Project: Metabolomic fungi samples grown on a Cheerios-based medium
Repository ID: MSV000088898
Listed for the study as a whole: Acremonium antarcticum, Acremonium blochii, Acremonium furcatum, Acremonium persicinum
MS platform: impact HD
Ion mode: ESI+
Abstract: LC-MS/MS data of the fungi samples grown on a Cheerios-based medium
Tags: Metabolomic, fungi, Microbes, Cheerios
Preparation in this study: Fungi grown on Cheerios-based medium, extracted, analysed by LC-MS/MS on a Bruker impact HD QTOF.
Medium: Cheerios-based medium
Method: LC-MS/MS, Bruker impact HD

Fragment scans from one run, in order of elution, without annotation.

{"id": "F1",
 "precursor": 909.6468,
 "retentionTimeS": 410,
 "peak_mz": [909.647],
 "intensity": [100]}

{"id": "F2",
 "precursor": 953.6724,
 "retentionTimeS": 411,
 "peak_mz": [953.673,865.621,866.626,867.625,487.359,486.350,951.726,951.582,211.099,137.058,195.100,123.043,267.119,181.085,197.079,209.079,325.163,491.338,97.065,573.424,563.274,487.223,271.118,489.228,647.410,459.212,385.183,223.095,403.194,664.423,251.127,341.161,639.388,339.125,637.429,437.214],
 "intensity": [100,14,9,4,2,2,2,2,2,1,1,1,1,1,1,1,1,1,1,1,1,1,1,1,1,1,1,1,1,1,1,1,1,1,1,1]}

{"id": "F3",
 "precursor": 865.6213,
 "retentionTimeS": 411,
 "peak_mz": [865.621],
 "intensity": [100]}

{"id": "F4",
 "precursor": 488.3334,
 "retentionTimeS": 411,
 "peak_mz": [486.356,374.232,375.235,123.042,209.079,197.080],
 "intensity": [100,20,8,7,6,5]}

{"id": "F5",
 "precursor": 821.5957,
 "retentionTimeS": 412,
 "peak_mz": [821.596],
 "intensity": [100]}

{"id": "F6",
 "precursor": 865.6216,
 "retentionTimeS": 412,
 "peak_mz": [865.621,777.568,778.567,181.083,123.042,209.080,395.204],
 "intensity": [100,2,1,1,1,1,1]}

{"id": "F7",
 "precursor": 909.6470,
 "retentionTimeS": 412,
 "peak_mz": [909.645,821.599,822.597,123.043,823.606,137.059,906.565,295.156,443.228,193.086,907.568,197.078,181.085,637.429,255.119,489.234,423.200,177.088,385.185,395.205,164.079,441.206,573.293,183.066,369.194,221.119,459.211,195.100,253.148,495.263,533.262,415.191,251.122,426.210,444.235,491.337],
 "intensity": [100,55,39,13,13,11,10,8,8,8,8,7,6,6,6,6,6,5,5,5,5,5,4,4,4,4,4,4,4,4,4,4,4,4,4,4]}

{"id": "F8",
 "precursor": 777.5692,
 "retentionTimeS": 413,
 "peak_mz": [777.570],
 "intensity": [100]}

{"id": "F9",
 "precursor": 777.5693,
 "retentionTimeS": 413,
 "peak_mz": [777.569],
 "intensity": [100]}

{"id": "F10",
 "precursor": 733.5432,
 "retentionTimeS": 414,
 "peak_mz": [733.544],
 "intensity": [100]}

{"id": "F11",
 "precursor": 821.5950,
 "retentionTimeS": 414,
 "peak_mz": [821.594,407.239,733.544,137.059,123.044,734.537,255.119,267.119,403.195,269.141,387.195,385.186,197.079,459.222,283.115,355.172,251.125,819.437,123.080,329.155,433.328,819.569,209.080,819.401,124.047,181.084,307.156,237.112,818.543,211.095,193.087,391.249,408.249,323.150,191.184,295.156],
 "intensity": [100,25,16,16,15,10,9,8,7,7,6,6,6,6,5,5,5,5,5,5,4,4,4,4,4,4,4,4,4,4,4,4,4,4,4,4]}

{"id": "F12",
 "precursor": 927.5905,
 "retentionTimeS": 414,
 "peak_mz": [927.591,407.241,616.383,617.386,219.124,663.409,408.247,266.150,151.075,279.160,347.207,925.630,360.216,664.414,618.387,488.300,181.083,443.229,659.459,535.326,237.114,291.147,251.123,137.059,197.081,209.116,473.234,91.040,495.255,280.159,253.107],
 "intensity": [100,18,17,6,5,4,4,3,3,2,2,2,2,1,1,1,1,1,1,1,1,1,1,1,1,1,1,1,1,1,1]}

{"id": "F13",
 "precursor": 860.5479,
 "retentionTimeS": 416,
 "peak_mz": [860.548,858.533,804.485,805.491],
 "intensity": [100,8,2,1]}

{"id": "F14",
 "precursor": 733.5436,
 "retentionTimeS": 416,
 "peak_mz": [733.541,437.198,123.042,409.206,353.140,381.135,197.077,335.128,255.120,438.200,137.056,369.188,271.114,195.100,363.123,181.084,307.140,223.097,237.111,321.111,387.197,385.185,179.072,410.205,209.078,309.137,399.191,395.182,511.266,379.178,253.105,329.159,281.138,221.116,253.141,267.123],
 "intensity": [100,20,12,12,10,10,10,9,9,8,8,8,7,7,7,7,6,6,5,5,5,5,5,5,5,4,4,4,4,4,4,4,4,4,4,4]}

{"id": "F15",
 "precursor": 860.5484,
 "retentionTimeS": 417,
 "peak_mz": [860.548,858.532,804.486,805.490],
 "intensity": [100,15,3,1]}

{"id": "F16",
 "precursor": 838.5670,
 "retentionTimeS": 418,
 "peak_mz": [402.155,458.218,384.147,448.161,356.150,338.139,514.281,420.167,440.207,430.150,504.223,403.158,374.163,459.223,412.212,385.148,357.151,476.232,310.145,430.223,532.292,588.355,421.169,486.287,634.363,329.157,449.165,386.157,505.229,515.291,137.059,328.154,413.221,635.360,375.165,400.146],
 "intensity": [100,54,50,43,38,37,37,29,24,22,22,17,16,15,15,14,13,13,12,11,11,11,10,10,9,9,9,9,9,9,9,8,7,7,7,6]}

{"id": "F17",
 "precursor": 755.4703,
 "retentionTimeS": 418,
 "peak_mz": [755.469,753.456,377.162,321.096,237.111,181.085,303.088,339.108,255.122,319.083,123.042,209.081,349.096,359.152,369.193,223.092,323.147,367.101,334.165,375.143,295.119,365.088,357.141,333.131,385.184,275.094,433.221,367.171,249.111,431.202,195.100,267.119,137.058,295.154,211.095,329.138],
 "intensity": [100,16,13,10,9,9,8,7,7,7,7,7,6,6,6,6,5,5,5,5,5,5,5,4,4,4,4,4,4,4,4,4,4,4,4,4]}

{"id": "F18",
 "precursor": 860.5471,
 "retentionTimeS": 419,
 "peak_mz": [860.547,858.533,527.303,415.176,471.238,804.484,802.468],
 "intensity": [100,60,5,4,4,4,3]}

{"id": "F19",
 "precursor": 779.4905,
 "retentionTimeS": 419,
 "peak_mz": [779.491,777.476,723.428,721.413,295.119,724.432],
 "intensity": [100,29,3,2,1,1]}

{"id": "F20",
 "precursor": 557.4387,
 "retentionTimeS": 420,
 "peak_mz": [557.439,123.043,181.085,295.152,313.161,555.439,223.097,237.110,253.109,197.080,255.117,195.100,329.155,253.141,121.063,137.059,179.106,251.126,209.079,163.072,235.133,555.267,555.308,311.150,193.088,269.143,164.080,309.170,365.193,179.068,183.063,221.114,353.191,327.145,177.084,427.231],
 "intensity": [100,35,27,20,20,17,17,16,14,14,14,14,13,13,10,10,9,9,9,9,9,9,8,8,7,7,7,7,7,7,7,7,6,6,6,6]}

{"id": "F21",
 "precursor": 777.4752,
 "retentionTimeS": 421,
 "peak_mz": [777.476,774.512,775.516,721.414,723.426,722.415,714.489,334.166,295.118,724.431,279.158,277.108,715.491,647.341,123.043,255.122,197.079,209.080,137.058,649.355,602.368,677.426,352.173,288.158,195.098],
 "intensity": [100,10,6,6,3,2,2,2,1,1,1,1,1,1,1,1,1,1,1,1,1,1,1,1,1]}

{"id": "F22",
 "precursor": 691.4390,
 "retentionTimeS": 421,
 "peak_mz": [691.439,251.094,688.475,631.419,269.103,689.476,519.293,632.420,205.087,325.165,579.313,233.081,252.099,223.097,329.158,255.123,307.155,137.057,123.043,197.079,308.152,270.105,580.319,253.105,195.100,576.353,385.188,520.302,187.076,459.271,571.391,629.459,295.154,209.081,633.440,189.092],
 "intensity": [100,29,19,18,15,10,8,7,6,6,6,6,5,4,3,3,3,3,3,3,2,2,2,2,2,2,2,2,2,2,2,2,2,2,2,2]}

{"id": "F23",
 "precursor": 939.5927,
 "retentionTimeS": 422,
 "peak_mz": [939.593,123.042,197.082,137.058,209.079,937.578,311.144,195.101,267.119,459.250,211.094,385.184,363.176,285.133,181.085,407.241,415.198,255.123,271.112,253.108,327.180,361.167,253.144,251.120,279.158,343.166,235.130,469.207,207.101,341.161,460.242,269.141,397.174,455.237,473.230,527.252],
 "intensity": [100,17,13,12,11,11,11,10,10,10,9,9,9,8,8,8,8,8,8,7,7,7,7,7,7,6,6,6,6,6,6,6,6,6,6,6]}

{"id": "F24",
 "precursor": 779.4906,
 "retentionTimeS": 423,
 "peak_mz": [779.491,777.475,723.428,724.431,776.522,721.410,295.117,649.355,237.110,123.044],
 "intensity": [100,19,4,2,2,1,1,1,1,1]}

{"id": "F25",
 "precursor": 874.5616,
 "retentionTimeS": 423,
 "peak_mz": [874.562,872.547],
 "intensity": [100,96]}

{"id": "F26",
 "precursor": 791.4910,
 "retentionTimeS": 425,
 "peak_mz": [791.491,735.430,736.432,679.367,123.042,661.355],
 "intensity": [100,4,2,1,1,1]}

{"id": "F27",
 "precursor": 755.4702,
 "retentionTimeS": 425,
 "peak_mz": [755.469,699.407,753.451,181.085,700.413,123.043,397.182,295.150,381.190,237.110,209.077,399.203,385.181,137.058,293.178,195.101,255.124,313.166,253.103,197.078,267.122,369.189,239.088,395.204,295.118,281.140,341.156,311.151,321.137,353.158,605.404,383.169,415.199,179.106,223.096],
 "intensity": [100,4,2,2,2,1,1,1,1,1,1,1,1,1,1,1,1,1,1,1,1,1,1,1,1,1,1,1,1,1,1,1,1,1,1]}

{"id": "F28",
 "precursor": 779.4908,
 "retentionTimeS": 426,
 "peak_mz": [779.492,777.478,776.519,123.042,277.108,223.094,295.119,209.080,346.167,777.563,137.057,255.121,193.085,295.152,381.188,403.193,775.510,197.080,369.194,279.161,259.097,181.083,265.146,351.179,249.117,293.176,251.125,723.430,383.200,296.123,443.224,211.096,267.122,399.193,387.196,163.072],
 "intensity": [100,66,17,13,12,12,11,11,8,8,8,7,7,7,7,6,6,6,6,5,5,5,5,5,5,5,5,5,5,5,5,5,5,4,4,4]}

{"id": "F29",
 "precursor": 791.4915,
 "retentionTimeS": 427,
 "peak_mz": [791.492,735.429,736.431,661.356],
 "intensity": [100,5,2,1]}

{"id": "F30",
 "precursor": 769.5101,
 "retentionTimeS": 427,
 "peak_mz": [333.098,315.087,389.162,379.105,445.223,351.109,287.094,269.083,343.158,371.148,435.167,767.471,305.104,361.095,407.172,334.104,446.225,463.236,390.165,317.103,289.110,335.112,380.108,519.297,361.166,241.086,352.112,417.228,316.091,271.096,181.052,315.160,259.097,565.305,509.241,436.168],
 "intensity": [100,65,59,52,50,48,33,27,25,23,21,19,19,19,15,15,15,15,14,13,13,13,12,12,11,11,10,10,10,8,8,7,7,6,6,6]}

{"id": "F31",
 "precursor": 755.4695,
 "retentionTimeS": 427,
 "peak_mz": [755.472,181.084,123.042,753.450,369.190,137.059,209.081,397.184,223.095,253.104,237.112,283.121,295.156,183.068,279.121,341.159,197.082,700.416,195.100,699.412,255.119,381.192,425.204,385.186,323.149,251.091,437.214,177.088,427.233,138.064,311.150,387.202,413.185,309.172,367.178,193.082],
 "intensity": [100,5,5,5,5,4,4,4,4,4,4,4,4,4,3,3,3,3,3,3,3,3,3,3,3,3,3,3,3,2,2,2,2,2,2,2]}

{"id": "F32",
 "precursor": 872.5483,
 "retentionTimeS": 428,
 "peak_mz": [872.550,813.543,123.043,812.529,197.080,295.152,251.126,605.403,814.561,323.150,237.113,372.183,390.192,791.582,209.081,137.062,344.192,221.112,181.084,602.444,281.140,195.100,255.118,326.176,355.172,455.224,223.097,411.200,619.418,193.088,443.224,211.095,177.089,327.143,251.094,397.177],
 "intensity": [100,12,7,6,6,5,5,4,4,4,4,4,4,4,4,3,3,3,3,3,3,3,3,3,3,3,2,2,2,2,2,2,2,2,2,2]}

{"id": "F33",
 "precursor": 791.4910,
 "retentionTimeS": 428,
 "peak_mz": [791.491,735.429,736.430,788.522,789.529,661.357,787.519,737.434,123.042],
 "intensity": [100,5,2,2,1,1,1,1,1]}

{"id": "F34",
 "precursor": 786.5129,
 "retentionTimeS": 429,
 "peak_mz": [786.512,726.493,346.167,735.429,727.505,318.171,300.160,417.229,269.083,364.175,519.298,614.367,328.154,343.157,445.224,123.041,347.167,661.360,674.383,254.156,705.542,181.084,728.521,197.077,420.238,209.077,282.149,491.300,554.343,195.101,371.151,365.184,615.381,418.231,235.129,137.059],
 "intensity": [100,16,14,12,8,7,6,6,5,4,4,3,3,3,3,3,3,3,2,2,2,2,2,2,2,2,2,2,2,2,2,2,2,2,2,2]}

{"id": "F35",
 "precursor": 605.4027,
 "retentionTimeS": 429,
 "peak_mz": [605.405,602.439,603.442,225.077,123.044,545.383,490.314,197.081,493.278,207.064,433.253,181.085,195.100,255.120,329.160,237.109,179.070,491.317,251.122,253.142,183.064,313.166,153.053,193.085,603.298,239.091,295.149,494.286,546.382,321.135,515.436,226.078,434.252,293.132,335.189,309.129],
 "intensity": [100,80,45,34,18,15,14,13,11,11,10,9,9,8,7,7,6,6,6,5,5,5,5,5,5,4,4,4,4,4,4,4,4,4,4,4]}

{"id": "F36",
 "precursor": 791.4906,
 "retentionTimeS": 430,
 "peak_mz": [791.490,735.428,736.434,661.357,788.539],
 "intensity": [100,5,2,1,1]}

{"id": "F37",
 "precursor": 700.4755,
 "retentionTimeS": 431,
 "peak_mz": [700.476,320.151,640.455,528.330,588.352,641.455,321.155,256.135,209.080,529.331,274.144,181.084,292.156,123.042,197.079,329.159,302.140,246.148,255.120,237.110,253.107,341.159,137.057,416.203,589.357,267.121,193.084,303.144,228.141,177.089,195.103,317.173,397.186,295.154,183.066,283.120],
 "intensity": [100,18,16,9,7,5,5,5,4,4,4,3,3,3,2,2,2,2,2,2,2,2,2,2,2,2,2,2,2,1,1,1,1,1,1,1]}

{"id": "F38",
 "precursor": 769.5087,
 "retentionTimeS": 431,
 "peak_mz": [269.083,767.469,417.227,343.155,766.517,241.087,445.221,123.043,287.092,315.159,519.300,491.300,361.163,344.158,223.095,315.088,333.100,371.152,372.151,137.059,389.161,325.156,181.084,345.219,418.232,211.093,195.100,197.078,267.122,379.102,270.084,369.190,388.246,165.053,389.230,183.063],
 "intensity": [100,95,58,56,42,37,35,30,26,24,23,23,22,21,21,21,20,19,19,18,18,18,16,15,15,15,15,14,14,14,14,13,12,12,11,11]}

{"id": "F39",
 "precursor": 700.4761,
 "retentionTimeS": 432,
 "peak_mz": [700.476,640.456,320.151,588.352,528.330,123.043,641.457,274.145,137.058,341.158,255.122,329.157,209.080,195.099,589.352,416.205,339.142,197.081,256.132,302.140,529.334,292.156,267.123,399.202,181.084,237.111,642.456,295.152,381.192,221.117,193.084,501.320,385.176,253.108,223.093,164.080],
 "intensity": [100,14,11,8,7,5,5,5,5,5,4,3,3,3,3,3,3,3,3,3,3,3,3,3,2,2,2,2,2,2,2,2,2,2,2,2]}

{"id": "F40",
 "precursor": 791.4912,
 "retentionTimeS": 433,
 "peak_mz": [791.491,519.365,788.546,123.043,520.367,255.124,295.153,209.079,735.425,137.059,195.099,387.200,269.134,193.085,329.156,183.065,197.081,297.130,399.198,341.157,385.187,267.120,211.096,295.118,251.091,407.240,471.227,283.117,789.611,307.151,369.184,789.557,164.080,223.097,351.185,789.524],
 "intensity": [100,12,11,10,10,9,8,8,7,6,5,5,5,5,5,5,4,4,4,4,4,4,4,4,3,3,3,3,3,3,3,3,3,3,3,3]}
